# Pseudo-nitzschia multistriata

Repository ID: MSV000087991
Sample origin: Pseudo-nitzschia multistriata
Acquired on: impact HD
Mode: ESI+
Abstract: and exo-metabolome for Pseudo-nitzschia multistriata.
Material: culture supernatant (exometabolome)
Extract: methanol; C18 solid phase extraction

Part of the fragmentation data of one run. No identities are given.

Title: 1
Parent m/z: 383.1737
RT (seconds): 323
m/z	Relative
81.0253	2.52
95.0057	1.91
99.0065	1.79
107.0106	2.57
111.0430	1.98
121.0262	1.81
123.0421	2.66
124.0476	5.68
137.0625	2.83
139.0760	1.84
142.9048	97.71
144.9010	7.46
159.0858	1.98
160.9174	4.45
173.0694	2.90
177.0971	1.84
219.1147	2.24
231.1524	2.10
233.1257	1.84
303.2144	6.60
304.2164	2.87
383.1740	100.00

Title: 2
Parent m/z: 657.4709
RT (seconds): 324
m/z	Relative
95.0436	0.73
124.0493	1.95
141.0590	0.69
155.0743	0.95
251.1809	0.64
255.2114	1.60
256.2152	2.04
281.2288	1.84
295.2103	5.77
297.2621	1.08
313.1062	0.98
369.1749	0.90
487.1194	0.62
543.1862	1.54
575.4125	1.01
577.3764	0.64
599.2526	0.76
619.4839	0.74
654.5071	1.39
655.3207	1.07
655.5112	10.25
657.4714	100.00

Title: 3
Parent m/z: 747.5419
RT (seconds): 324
m/z	Relative
124.0481	3.62
133.0487	3.10
135.0818	2.16
177.0818	2.72
281.2293	7.43
297.2274	8.15
309.2632	5.63
325.2615	13.90
326.2625	2.81
383.1721	4.15
386.2473	2.43
551.3232	2.31
573.4392	2.19
649.4418	3.60
709.5546	9.91
710.5638	4.32
711.5602	2.82
743.5623	2.53
744.4973	2.51
744.5668	13.92
745.5304	35.21
747.5406	100.00

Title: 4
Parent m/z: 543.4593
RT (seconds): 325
m/z	Relative
85.0558	2.02
93.0265	1.81
95.0425	2.01
97.0592	2.58
109.0620	3.07
123.0802	2.25
135.0824	2.27
163.1168	9.45
173.1010	2.55
181.1309	3.61
255.1753	2.83
255.2116	9.62
271.1718	4.21
283.2458	100.00
284.2503	21.67
285.1883	65.77
285.2499	2.68
286.1926	13.24
287.1945	2.17
311.2791	7.99
315.2026	10.43
375.1625	1.93

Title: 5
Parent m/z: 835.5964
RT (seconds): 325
m/z	Relative
89.0145	1.21
111.0779	0.89
117.0493	0.86
125.0568	0.91
133.0507	1.88
157.0693	1.06
177.0840	1.68
195.1060	1.65
281.2277	1.33
283.2477	3.14
297.2236	1.19
307.2446	0.86
309.2637	0.88
311.2772	2.37
313.2260	2.34
325.2594	3.06
333.1786	0.85
737.5053	2.01
831.6174	2.19
832.6157	6.07
833.5822	28.66
835.5972	100.00

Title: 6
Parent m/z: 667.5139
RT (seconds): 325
m/z	Relative
209.0915	1.37
237.0904	2.78
269.2275	0.68
281.1194	0.63
293.1603	0.74
299.2049	0.83
301.2119	0.62
371.2327	0.86
413.3174	0.70
440.2016	0.57
495.2614	1.07
496.2637	2.66
552.3326	1.38
553.3288	0.70
608.3947	0.64
664.5217	3.69
665.5331	6.28
667.5137	100.00

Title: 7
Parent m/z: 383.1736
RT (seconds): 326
m/z	Relative
83.9975	1.95
97.0235	2.17
98.9436	3.38
109.0611	2.38
119.0462	2.11
123.0459	1.62
124.0496	1.95
127.0385	1.70
137.0657	2.48
142.9044	68.65
144.8997	1.62
151.0800	3.46
160.9176	2.50
161.1005	1.62
163.0793	1.66
183.9338	2.58
217.1363	1.52
231.1536	1.54
303.2097	6.99
304.2124	1.60
307.1772	1.41
383.1747	100.00

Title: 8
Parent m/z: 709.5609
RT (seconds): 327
m/z	Relative
89.0142	1.83
117.0532	1.97
133.0514	2.49
177.0834	2.09
179.0791	2.14
199.1090	1.96
269.2307	5.64
271.1710	3.24
281.2301	14.53
299.2051	2.00
299.2506	1.93
300.2098	3.88
309.2629	4.64
321.1890	5.47
322.2931	2.78
415.2582	1.81
635.4853	1.97
706.5287	11.52
707.4879	9.56
707.5397	15.82
707.6154	9.86
709.5614	100.00

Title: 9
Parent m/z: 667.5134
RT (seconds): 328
m/z	Relative
192.1127	0.73
221.0931	1.96
269.2309	1.93
299.2021	0.72
321.1934	1.66
371.2321	4.53
372.2360	1.26
397.3411	0.83
413.3116	1.12
439.2002	0.98
440.2012	2.02
495.2620	2.20
496.2650	7.06
497.2726	1.78
551.3213	0.68
552.3310	3.23
603.4979	1.14
608.3935	2.51
609.3991	0.99
664.5235	3.89
665.5338	32.64
667.5147	100.00

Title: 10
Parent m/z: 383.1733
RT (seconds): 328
m/z	Relative
83.0402	2.20
99.0014	2.05
107.0461	3.53
109.0259	2.79
123.0424	4.99
124.0487	4.97
125.0455	1.83
131.0311	2.32
135.0463	2.27
137.0621	2.10
139.0745	3.66
142.9043	80.81
144.9023	3.26
160.9184	2.52
161.1016	2.74
169.0632	3.04
177.0575	1.85
187.1216	2.10
193.0962	2.30
199.1218	1.98
303.2121	3.36
383.1731	100.00

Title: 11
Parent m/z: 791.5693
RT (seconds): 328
m/z	Relative
89.0164	1.19
124.0495	1.48
133.0540	2.17
135.0424	1.06
165.0623	1.11
281.2293	2.46
283.2486	1.36
297.2278	3.42
309.2624	2.46
313.2185	3.58
325.2596	6.81
326.2634	2.63
397.3401	1.42
427.2065	1.66
608.3975	1.15
664.4623	0.93
752.6563	1.15
787.5881	3.53
788.5921	7.29
789.4500	1.35
789.5532	42.09
791.5684	100.00

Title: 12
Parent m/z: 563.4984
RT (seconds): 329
m/z	Relative
95.0446	0.91
123.0414	1.44
123.0778	0.87
131.0496	0.80
135.0821	1.42
137.0598	1.33
143.0716	0.88
149.0974	0.75
189.1359	0.81
255.2103	3.59
257.1556	2.31
258.1599	1.17
264.1750	2.27
269.2317	0.83
281.2804	0.84
282.2608	2.29
308.2066	0.95
310.2903	1.46
487.3543	7.69
561.3976	5.71
561.4422	2.39
563.4996	100.00

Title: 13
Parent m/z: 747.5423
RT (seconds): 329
m/z	Relative
124.0490	0.53
281.2289	0.58
297.2274	2.38
311.2782	0.54
325.2583	2.03
463.2613	0.79
709.5610	2.25
710.5683	1.40
744.5572	3.31
745.5313	7.64
747.5425	100.00

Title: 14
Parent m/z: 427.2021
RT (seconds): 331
m/z	Relative
81.0246	0.90
123.0435	1.24
124.0484	2.09
125.0567	0.64
142.9051	22.86
144.9009	0.99
160.9172	1.02
193.0956	0.51
347.2368	3.10
348.2440	1.19
385.1742	0.61
427.2023	100.00

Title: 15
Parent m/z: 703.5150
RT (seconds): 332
m/z	Relative
124.0481	0.69
281.2290	1.54
283.2438	0.98
297.2259	3.17
298.2291	0.55
309.2620	0.81
311.2792	1.70
325.2599	5.63
326.2621	0.91
463.2615	1.22
464.2670	0.64
619.4415	0.51
620.4472	1.20
665.5368	2.53
666.5363	1.11
699.5381	0.56
700.5344	4.61
701.5019	4.88
703.5147	100.00

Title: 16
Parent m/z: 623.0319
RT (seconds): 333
m/z	Relative
269.9188	4.08
289.9266	5.30
290.9104	3.59
329.9424	3.73
331.9401	9.66
351.9481	5.90
353.9432	3.78
373.9516	3.71
393.9611	19.34
395.9566	3.55
413.9684	13.37
415.9632	10.99
455.9805	16.22
457.9776	5.52
475.9874	17.90
477.9836	31.90
478.9832	4.21
540.0028	86.36
541.0056	10.62
558.0134	28.70
621.5042	12.62
623.0320	100.00

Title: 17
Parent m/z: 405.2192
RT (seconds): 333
m/z	Relative
81.0274	1.42
83.0395	2.48
93.0273	2.64
99.0354	1.29
107.0082	2.73
107.0449	2.31
109.0247	2.48
109.0609	1.42
121.0641	1.58
123.0048	1.26
123.0441	2.62
124.0494	5.49
133.0667	1.97
135.0845	1.31
137.0635	2.22
140.0027	2.53
167.1169	1.17
177.1016	2.08
325.2579	100.00
326.2614	19.30
327.2627	1.44
403.2348	1.61

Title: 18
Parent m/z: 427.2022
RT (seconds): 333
m/z	Relative
97.0230	0.93
98.9432	0.56
99.0016	1.10
107.0466	0.87
109.0259	0.95
109.0610	0.99
111.0410	0.52
113.0196	0.53
115.0376	0.60
121.0643	0.51
123.0424	1.71
124.0502	2.92
142.9041	23.97
144.9026	0.67
160.9191	0.82
175.0860	0.84
297.2636	0.52
347.2391	4.32
348.2397	0.61
391.2526	0.51
427.2021	100.00

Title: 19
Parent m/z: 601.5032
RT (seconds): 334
m/z	Relative
95.0435	4.70
109.0610	8.83
124.0502	30.52
215.1012	6.49
217.1330	4.95
227.1769	4.18
265.2321	4.38
281.2307	6.97
283.2420	13.83
285.1906	4.63
297.2302	7.83
297.2628	5.59
299.2059	73.19
300.2104	9.30
303.1656	4.42
309.2628	100.00
310.2668	14.82
323.2477	4.57
325.2587	50.54
326.2619	10.80
327.2394	9.05
599.4667	5.63

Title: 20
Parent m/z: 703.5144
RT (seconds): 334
m/z	Relative
89.0158	3.09
124.0482	3.23
231.1529	2.75
281.2281	6.90
282.2301	2.46
283.2449	3.09
297.2257	28.20
298.2307	3.18
309.2662	4.69
311.2775	3.47
313.2242	2.38
325.2576	24.72
326.2602	2.91
341.2570	7.25
619.4442	3.81
620.4467	5.56
665.5339	14.87
666.5392	5.27
700.5478	18.82
701.3973	2.83
701.5027	65.67
703.5141	100.00

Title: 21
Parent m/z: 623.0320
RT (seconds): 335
m/z	Relative
269.9187	4.21
287.9302	4.08
289.9249	5.97
291.9216	3.64
329.9429	3.71
331.9398	10.04
351.9471	7.76
353.9433	4.26
393.9600	20.60
395.9577	3.64
413.9684	12.57
415.9640	13.26
455.9812	18.60
457.9757	6.26
475.9880	20.50
477.9840	36.08
540.0025	92.76
541.0048	10.44
558.0147	31.49
559.0175	4.60
621.5071	22.62
623.0319	100.00

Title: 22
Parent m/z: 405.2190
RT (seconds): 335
m/z	Relative
107.0273	2.20
113.0194	3.36
123.0418	9.59
124.0478	10.14
125.0558	2.09
135.0845	2.42
137.0624	3.93
139.0433	2.49
140.0072	3.55
142.9035	1.97
145.0674	1.85
153.0927	1.99
159.0882	1.85
163.0413	2.09
163.0762	1.87
192.0799	2.37
322.2360	1.87
325.2571	100.00
326.2608	29.54
327.2669	3.04
367.1774	4.65
403.2319	2.44

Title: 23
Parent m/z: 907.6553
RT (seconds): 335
m/z	Relative
89.0152	1.19
111.0768	0.53
133.0500	1.93
161.0644	0.51
175.0819	0.87
177.0835	1.21
231.1531	1.10
275.1847	1.02
276.1874	0.79
311.2805	1.43
312.2827	1.16
313.2881	0.59
622.0286	0.67
903.6848	1.38
904.6914	1.71
905.6528	0.94
907.6544	100.00

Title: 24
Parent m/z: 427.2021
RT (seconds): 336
m/z	Relative
89.0167	1.15
90.0197	0.67
109.0242	1.42
109.0605	1.32
120.0477	0.87
121.0641	1.27
123.0428	2.51
123.0839	0.76
124.0490	3.31
127.0776	0.68
133.0488	0.78
135.0455	0.72
137.0963	1.04
139.0394	1.09
142.9045	21.89
151.0629	2.08
155.0732	0.69
156.0769	0.74
160.9167	1.63
347.2418	2.89
353.1966	0.72
427.2024	100.00

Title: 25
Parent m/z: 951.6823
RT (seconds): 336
m/z	Relative
111.0771	2.15
133.0302	2.16
133.0474	4.29
177.0882	2.18
187.0844	2.13
219.1120	1.70
231.1505	2.73
255.2133	1.95
277.1954	2.07
284.2529	1.42
295.2431	1.48
312.2812	1.32
363.1610	3.49
575.3422	1.37
622.0237	6.12
623.0197	1.42
947.7152	4.34
948.6980	6.18
949.5453	1.76
949.6693	10.35
949.7504	3.31
951.6796	100.00

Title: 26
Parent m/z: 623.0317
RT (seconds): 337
m/z	Relative
289.9269	4.34
331.9401	9.02
351.9485	6.86
373.9537	3.51
393.9612	17.81
395.9577	3.66
413.9678	11.59
415.9637	11.00
455.9808	16.90
457.9753	4.86
475.9876	17.85
477.9837	33.11
478.9820	4.24
540.0031	86.18
541.0067	9.15
558.0152	29.69
559.0153	3.91
621.5066	27.07
623.0319	100.00

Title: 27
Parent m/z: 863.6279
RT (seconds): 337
m/z	Relative
133.0509	1.95
175.0827	1.10
176.0857	0.69
275.1794	0.78
276.1838	0.69
311.2789	0.67
312.2831	0.61
323.1290	0.51
401.2281	0.56
403.2266	0.73
859.6544	1.30
860.6583	1.70
861.6212	1.16
863.6279	100.00

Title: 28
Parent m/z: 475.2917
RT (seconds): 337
m/z	Relative
123.0431	1.00
147.0837	2.88
174.9852	1.09
251.0266	100.00
252.0295	13.85
253.0315	1.44
269.0386	3.06
292.0550	1.09
307.0940	98.29
308.0976	17.18
309.0978	2.01
325.1092	1.46
363.1606	74.02
364.1642	17.09
365.1697	2.56
375.2068	1.62
381.1745	1.45
419.2258	3.57
420.2315	1.97
472.2335	9.15
473.2323	4.57
473.3392	4.30

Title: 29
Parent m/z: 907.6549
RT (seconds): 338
m/z	Relative
89.0137	2.40
133.0503	4.74
175.0816	3.07
177.0811	2.94
275.1838	2.81
283.2465	9.45
284.2486	6.05
285.2576	2.87
327.2397	4.05
369.2856	7.70
370.2872	2.28
401.2250	2.44
403.2256	2.71
483.1937	4.92
622.0308	3.24
903.6857	7.71
904.5743	2.31
904.6858	8.39
905.5222	3.95
905.6295	6.97
905.6765	6.15
907.6569	100.00

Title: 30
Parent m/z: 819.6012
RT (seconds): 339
m/z	Relative
133.0505	1.02
231.1505	0.65
275.1796	0.59
369.2866	1.16
471.2324	1.95
472.2321	0.51
535.3192	0.53
815.6364	0.72
816.6328	2.28
817.5837	1.94
819.6021	100.00

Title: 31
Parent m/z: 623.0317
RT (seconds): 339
m/z	Relative
289.9258	4.26
331.9405	9.13
351.9478	6.83
353.9440	4.83
393.9618	17.44
413.9682	12.14
415.9632	11.20
455.9810	14.73
457.9777	5.82
475.9884	19.10
477.9835	30.10
478.9841	3.66
540.0037	88.74
541.0061	9.30
558.0145	27.41
559.0177	3.58
621.5068	24.32
623.0326	100.00

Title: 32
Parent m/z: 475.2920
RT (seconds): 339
m/z	Relative
139.0407	1.31
142.9046	5.40
144.9019	1.74
147.0833	2.76
251.0264	98.14
252.0305	10.04
253.0339	1.29
269.0388	2.05
307.0933	100.00
308.0970	14.47
309.1022	3.46
325.1047	2.17
363.1600	70.85
364.1640	14.31
365.1673	2.93
381.1720	1.80
404.1842	1.74
419.2283	4.74
420.2278	1.42
472.2343	30.13
473.2303	14.88
473.3377	6.72

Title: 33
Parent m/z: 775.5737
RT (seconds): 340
m/z	Relative
369.2881	0.87
491.2948	1.16
772.6047	1.39
773.5546	0.78
773.5986	0.67
775.5737	100.00

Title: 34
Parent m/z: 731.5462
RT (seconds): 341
m/z	Relative
175.0853	0.55
279.2127	0.79
309.2641	0.99
369.2871	2.91
370.2917	0.99
447.2634	1.32
569.3986	0.61
729.5308	2.57
731.5470	100.00

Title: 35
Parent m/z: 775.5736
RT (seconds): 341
m/z	Relative
89.0150	0.96
123.0795	0.70
124.0489	0.73
133.0539	0.56
209.0559	0.56
275.1771	0.68
285.1849	0.63
369.2870	3.39
370.2951	0.73
449.2441	0.62
463.2628	0.79
471.2315	1.11
491.2892	0.80
551.3258	0.92
607.3959	0.72
694.4846	0.72
771.5975	1.83
772.5232	1.03
772.6025	8.20
773.4271	1.77
773.5703	4.88
775.5748	100.00

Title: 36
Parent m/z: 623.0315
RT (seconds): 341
m/z	Relative
289.9258	4.73
331.9399	8.13
351.9476	6.70
393.9608	16.94
413.9680	11.48
415.9639	9.97
455.9811	14.58
457.9772	4.80
475.9880	15.89
477.9838	29.78
478.9828	3.52
540.0031	87.35
541.0066	10.21
558.0150	25.53
621.5090	16.49
623.0322	100.00

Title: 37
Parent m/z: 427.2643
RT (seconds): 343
m/z	Relative
71.0372	15.28
85.0568	17.40
89.0158	76.90
95.0429	4.00
97.0232	7.71
97.0598	7.79
107.0293	4.74
107.0439	3.92
109.0274	4.39
113.0931	3.53
115.0357	3.79
121.0614	6.50
123.0427	12.79
123.0787	3.62
124.0514	21.67
133.0504	26.27
142.9678	6.50
151.0645	100.00
151.1173	4.05
155.0387	5.26
347.2986	10.64
348.3107	4.61

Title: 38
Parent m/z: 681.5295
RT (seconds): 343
m/z	Relative
163.0822	1.49
193.0600	1.24
219.1511	3.38
249.1289	1.46
275.1845	0.72
279.2142	1.51
281.2292	1.08
283.2446	5.04
284.2506	0.66
296.2776	0.96
311.2769	0.80
313.2288	0.72
314.2279	0.83
369.2871	1.29
413.3159	1.08
513.2459	0.94
539.3864	0.91
551.3326	0.78
569.3231	0.67
679.5223	2.60
679.5524	2.82
681.5296	100.00

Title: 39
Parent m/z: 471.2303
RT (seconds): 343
m/z	Relative
71.0365	0.63
85.0567	1.64
89.0155	5.32
107.0282	0.70
123.0437	0.67
124.0495	2.31
133.0499	4.54
142.9045	15.95
160.9175	0.80
177.0818	1.46
195.0953	5.97
196.0963	0.91
251.0275	6.12
307.0939	5.52
351.2758	0.98
363.1596	4.90
391.2699	4.68
391.3320	1.74
392.2725	0.69
392.3303	0.60
469.3057	1.25
471.2301	100.00

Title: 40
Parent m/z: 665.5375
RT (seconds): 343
m/z	Relative
124.0498	7.94
161.0654	6.54
175.0839	6.80
231.1494	5.83
241.1949	12.69
275.1813	11.32
283.2455	20.02
311.2760	5.57
369.2858	7.12
383.1320	9.95
439.1950	38.69
440.1953	8.21
495.2614	100.00
496.2661	36.63
497.2643	5.90
551.3247	71.09
552.3297	17.26
589.4277	7.36
607.3904	28.50
608.3992	15.10
663.4557	12.80
663.5164	23.67

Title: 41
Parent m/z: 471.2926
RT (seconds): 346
m/z	Relative
71.0377	8.03
85.0557	15.83
89.0155	100.00
97.0592	4.18
107.0293	5.94
124.0512	6.96
124.9538	12.52
133.0504	90.87
134.0538	8.35
142.9044	29.50
151.0636	22.57
177.0838	22.97
195.0960	85.47
196.1013	8.07
197.1992	6.52
251.0269	20.30
285.2586	4.67
307.0937	13.23
363.1578	11.03
391.2709	12.34
391.3315	32.01
469.3096	5.26

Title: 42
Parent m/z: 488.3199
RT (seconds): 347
m/z	Relative
85.0564	5.88
89.0158	23.47
90.0195	1.86
97.0592	2.33
107.0297	3.82
124.9514	2.01
127.1107	2.14
133.0498	32.15
141.1301	2.10
151.0635	12.68
177.0835	7.54
195.0959	36.82
196.0994	2.16
197.2003	3.04
275.2227	1.85
297.2617	16.66
298.2646	3.11
303.2172	6.26
347.2992	2.66
391.3321	24.33
392.3372	8.36
413.3148	100.00

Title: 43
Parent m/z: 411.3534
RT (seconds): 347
m/z	Relative
81.0246	11.99
83.0394	3.23
85.0561	2.65
89.0162	2.55
93.0264	3.75
95.0427	4.83
107.0094	3.75
107.0460	3.70
123.0463	2.60
124.0489	3.49
135.0815	3.88
149.0954	3.52
157.0680	9.37
159.0893	2.62
161.0668	3.25
161.1002	3.49
163.1190	3.20
175.1197	3.62
179.0774	2.99
228.2067	3.20
368.1748	3.25
411.3542	100.00

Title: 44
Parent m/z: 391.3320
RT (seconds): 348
m/z	Relative
70.0218	5.71
71.0381	11.50
85.0564	18.05
87.0022	6.73
89.0155	100.00
90.0183	5.62
95.0434	8.69
111.0072	6.22
123.0475	9.37
124.0499	7.92
125.0552	7.75
133.0501	30.15
135.0453	10.22
148.9893	19.68
153.0229	6.48
195.0945	11.50
389.1666	9.37
389.2387	35.42

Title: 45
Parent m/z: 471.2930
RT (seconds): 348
m/z	Relative
71.0361	4.24
83.0397	4.93
85.0563	13.42
89.0158	93.90
90.0189	6.23
99.0743	3.54
107.0297	13.49
124.0500	4.01
124.9539	11.23
133.0501	100.00
134.0542	8.23
142.9034	15.49
151.0637	22.77
177.0828	19.32
195.0962	90.82
196.0991	7.79
197.2009	4.52
251.0269	13.34
307.0937	16.85
363.1582	10.14
391.3333	33.30
392.3357	6.90

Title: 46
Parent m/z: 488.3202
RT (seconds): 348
m/z	Relative
71.0365	2.32
85.0562	4.08
89.0151	23.58
90.0190	1.57
107.0304	1.55
133.0503	27.39
134.0541	3.02
151.0634	11.37
177.0834	9.45
195.0960	31.57
196.1003	2.74
197.1991	1.89
241.2294	1.45
275.2155	1.72
285.2631	2.33
297.2630	14.67
298.2649	2.22
303.2155	3.95
347.3018	1.32
391.3326	27.49
392.3353	7.20
413.3154	100.00

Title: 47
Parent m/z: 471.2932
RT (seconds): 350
m/z	Relative
71.0373	7.73
85.0560	15.86
89.0159	96.44
90.0191	7.48
107.0293	8.31
124.9536	7.79
133.0506	100.00
134.0540	5.94
141.1281	5.17
142.9036	5.85
151.0636	20.50
177.0832	20.43
195.0962	77.64
196.1000	6.76
197.1996	4.28
251.0275	14.32
285.2620	6.91
307.0933	16.25
363.1580	10.31
391.3315	34.18
392.3377	7.00
469.3139	5.73

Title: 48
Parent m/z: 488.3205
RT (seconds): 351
m/z	Relative
85.0559	3.49
89.0156	19.54
90.0212	1.24
99.0732	1.42
107.0286	2.21
124.9540	1.21
133.0504	22.07
134.0532	1.58
141.1300	2.01
151.0636	7.30
177.0838	8.95
195.0966	24.58
197.2017	1.63
275.2217	1.75
283.2483	1.37
285.2641	1.12
297.2635	1.37
303.2162	4.94
391.3330	22.28
392.3333	5.33
413.3153	100.00
486.3730	1.45

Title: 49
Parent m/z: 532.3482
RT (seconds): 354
m/z	Relative
85.0563	2.02
89.0158	11.33
127.1112	1.02
133.0505	18.82
134.0545	1.02
151.0634	2.27
177.0833	5.15
195.0967	3.29
197.1992	1.30
239.1274	9.56
240.1309	1.74
251.0279	1.55
285.2632	1.84
307.0938	2.42
363.1612	4.71
391.3331	1.51
419.2252	1.37
435.3604	14.20
436.3652	3.88
457.3441	100.00

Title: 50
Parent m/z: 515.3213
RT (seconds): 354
m/z	Relative
71.0365	7.57
85.0556	9.22
89.0158	86.40
97.0593	5.32
111.0774	4.94
124.9534	7.18
133.0504	100.00
134.0526	7.32
141.1294	4.37
142.9049	14.36
142.9664	7.64
151.0637	15.97
177.0818	28.80
178.0848	5.30
195.0948	10.11
197.2016	5.12
239.1270	33.09
309.2653	14.40
395.3040	10.73
435.2985	5.14
435.3604	14.29
436.3668	5.01

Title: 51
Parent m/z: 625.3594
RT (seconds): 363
m/z	Relative
393.9596	1.21
477.9836	1.68
540.0023	4.31
545.3994	100.00
546.4028	32.50
547.4056	6.09
558.0122	1.33
622.0283	28.61
622.5046	1.23
623.0333	8.01
623.5191	2.15

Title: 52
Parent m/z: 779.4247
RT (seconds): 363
m/z	Relative
133.0489	0.89
309.2628	1.04
325.2599	0.90
326.2630	0.59
411.2045	0.73
659.4752	1.13
677.4836	2.11
678.4850	3.31
679.4890	4.09
680.4930	0.95
775.5690	0.94
776.5716	1.42
777.5870	0.92
779.4234	100.00

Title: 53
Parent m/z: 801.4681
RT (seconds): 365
m/z	Relative
133.0495	1.31
411.2054	1.80
677.4844	1.16
711.5384	1.10
721.5100	100.00
722.5138	39.70
723.5165	9.71
724.5175	1.40
797.6169	7.21
798.6168	10.58
799.6208	4.37

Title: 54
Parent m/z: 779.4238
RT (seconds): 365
m/z	Relative
89.0172	0.88
122.0595	0.74
133.0526	1.16
177.0840	1.05
281.2293	2.08
297.2638	0.82
309.2650	0.70
325.2617	1.74
326.2665	0.65
411.2061	2.69
412.2057	0.52
659.4709	1.14
677.4800	2.20
678.4889	2.73
679.4854	2.92
680.4910	1.03
775.5721	2.90
776.5780	6.11
777.5784	2.93
779.4244	100.00

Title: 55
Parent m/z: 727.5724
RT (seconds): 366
m/z	Relative
255.2115	2.16
256.2151	1.53
257.2224	0.81
325.2591	0.53
633.4547	8.04
634.4598	1.95
649.4282	1.38
650.4357	0.55
685.4370	1.20
686.4344	0.54
693.5671	0.50
724.6129	0.51
725.5514	0.83
727.5722	100.00

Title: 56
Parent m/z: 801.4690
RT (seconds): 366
m/z	Relative
133.0502	1.50
411.2056	6.48
412.2163	1.19
677.4817	1.66
683.5129	1.89
684.5127	1.46
721.5099	100.00
722.5133	40.45
723.5183	10.08
724.5198	1.57
797.6118	6.31
798.6137	9.64
799.6148	5.03

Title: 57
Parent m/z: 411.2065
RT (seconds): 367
m/z	Relative
119.0474	0.92
123.0430	1.50
123.0788	0.89
124.0499	1.82
139.0398	1.50
142.9047	53.17
144.9010	2.11
157.0595	0.70
160.9179	3.69
181.0589	0.78
279.1170	0.68
331.2422	2.59
332.2532	1.67
411.2065	100.00

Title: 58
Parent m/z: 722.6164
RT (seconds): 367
m/z	Relative
89.0152	1.51
133.0504	2.33
177.0841	2.18
227.1776	14.21
228.1814	1.99
255.2118	100.00
256.2157	14.78
257.2196	2.71
283.2464	2.62
439.1976	2.08
495.2615	14.39
496.2684	4.10
551.3265	16.83
552.3280	5.34
607.3917	11.75
608.3962	6.64
663.4531	6.95
664.4593	3.15
685.4348	3.78
719.5505	2.07
720.5540	1.45
722.6157	5.70

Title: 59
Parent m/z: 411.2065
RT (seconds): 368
m/z	Relative
83.0399	1.03
95.0424	1.71
109.0603	0.92
111.0027	0.85
121.0238	0.96
121.0617	0.79
123.0420	1.10
124.0495	2.30
127.1172	0.87
135.0469	1.09
137.0626	0.86
142.9043	48.90
144.8999	3.83
147.0833	0.80
160.9177	3.24
162.9203	0.94
175.0813	2.13
179.0377	1.16
209.0537	0.97
331.2450	4.06
411.2069	100.00

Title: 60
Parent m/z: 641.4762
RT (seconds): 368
m/z	Relative
109.0625	0.70
123.0774	0.93
137.0989	0.50
151.1122	0.62
166.0644	0.59
217.1667	0.52
277.2016	1.08
279.2155	0.52
296.2799	1.19
323.2446	0.85
411.2128	0.82
419.2216	0.53
439.2978	1.15
501.3770	0.83
502.3749	0.84
559.4126	0.63
561.3791	1.37
603.4880	0.73
638.5069	1.61
639.4223	1.26
639.5174	18.68
641.4757	100.00

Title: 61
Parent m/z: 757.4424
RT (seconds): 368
m/z	Relative
283.2480	1.47
309.2621	1.67
311.2799	2.19
411.2065	1.79
511.3566	2.83
512.3596	1.25
611.4499	1.91
625.4669	3.16
633.4497	1.92
653.4967	4.02
654.4992	2.46
667.5164	4.50
668.5150	2.09
677.4832	100.00
678.4862	37.06
679.4896	7.42
681.5289	8.42
682.5300	3.65
753.5881	8.07
754.0648	1.24
754.5928	22.33
755.5938	10.53

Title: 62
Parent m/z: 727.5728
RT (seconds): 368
m/z	Relative
268.2452	1.93
281.2285	2.08
296.2800	2.87
325.2611	6.84
495.2605	2.32
496.2640	2.02
497.2689	2.30
553.3309	3.56
589.4271	3.15
609.4007	2.17
633.4566	53.71
634.4565	9.40
649.4337	3.57
685.4395	21.35
686.4409	11.68
687.4414	1.87
693.5629	11.58
694.5656	2.14
724.6136	10.67
725.5004	10.24
725.5947	14.20
727.5723	100.00

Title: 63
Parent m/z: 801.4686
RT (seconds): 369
m/z	Relative
133.0507	3.60
138.0566	6.62
197.0566	2.24
271.1368	2.36
311.2803	2.51
411.2048	20.26
412.2097	4.62
441.2028	2.69
555.3951	3.11
597.4390	2.27
641.4630	2.76
669.4934	20.45
670.4969	8.31
671.5032	2.78
677.4779	7.91
721.5118	100.00
722.5139	34.89
723.5223	11.65
797.6096	33.81
798.6146	52.73
799.5031	3.98
799.6068	34.47
